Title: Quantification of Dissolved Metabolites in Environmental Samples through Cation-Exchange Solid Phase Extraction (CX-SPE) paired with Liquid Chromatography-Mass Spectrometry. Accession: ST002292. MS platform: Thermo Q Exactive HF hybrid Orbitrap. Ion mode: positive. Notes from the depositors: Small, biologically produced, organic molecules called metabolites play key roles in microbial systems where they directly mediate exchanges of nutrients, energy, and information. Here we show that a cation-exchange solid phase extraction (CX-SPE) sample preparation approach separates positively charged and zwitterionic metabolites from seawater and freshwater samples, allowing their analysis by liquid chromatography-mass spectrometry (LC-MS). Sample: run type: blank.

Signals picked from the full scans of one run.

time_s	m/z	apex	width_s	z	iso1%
1172	105.045	3.6e4	34	-	-
1178	290.955	2.9e4	11	-	-
1178	312.937	1.6e4	12	-	-
1179	105.045	3.6e4	11	-	-
1183	175.119	3.8e4	37	-	-
1188	456.964	1.2e5	16	-	-
1188	478.946	8.2e4	18	-	-
1188	497.991	3.9e4	15	-	-
1190	500.928	3.4e4	19	-	-
1190	88.088	2.1e4	19	-	-
1191	156.991	8.4e4	14	-	-
1191	158.986	3.5e4	7	-	-
1191	117.960	1.7e4	9	-	-
1192	576.913	2.3e4	17	-	-
1192	479.949	1.8e4	18	-	-
1193	61.042	3.6e4	177	-	-
1193	529.106	2.4e4	13	-	-
1193	457.967	2.2e4	18	-	-
1198	536.166	1.5e4	35	-	-
1200	105.045	3.7e4	48	-	-
1205	216.096	1.5e4	8	-	-
1214	164.930	5.7e4	371	-	-
1215	227.176	2.5e4	264	-	-
1217	82.946	2.2e4	370	-	-
1220	78.956	4.2e4	380	-	-
1222	184.920	3.3e4	209	-	-
1223	135.067	1.5e4	95	-	-
1225	262.872	2.0e4	101	-	-
1227	362.024	3.5e4	230	-	-
1228	548.866	1.8e4	94	-	-
1232	252.026	2.7e4	376	-	-
1232	135.102	1.6e4	88	-	-
1233	140.959	4.0e4	374	-	-
1233	209.013	1.6e4	149	-	-
1234	186.912	5.4e4	227	-	-
1235	130.958	2.5e4	228	-	-
1237	296.053	4.5e4	375	-	-
1240	382.849	1.5e4	99	-	-
1247	143.040	8.0e4	254	-	-
1247	142.948	4.0e4	377	-	-
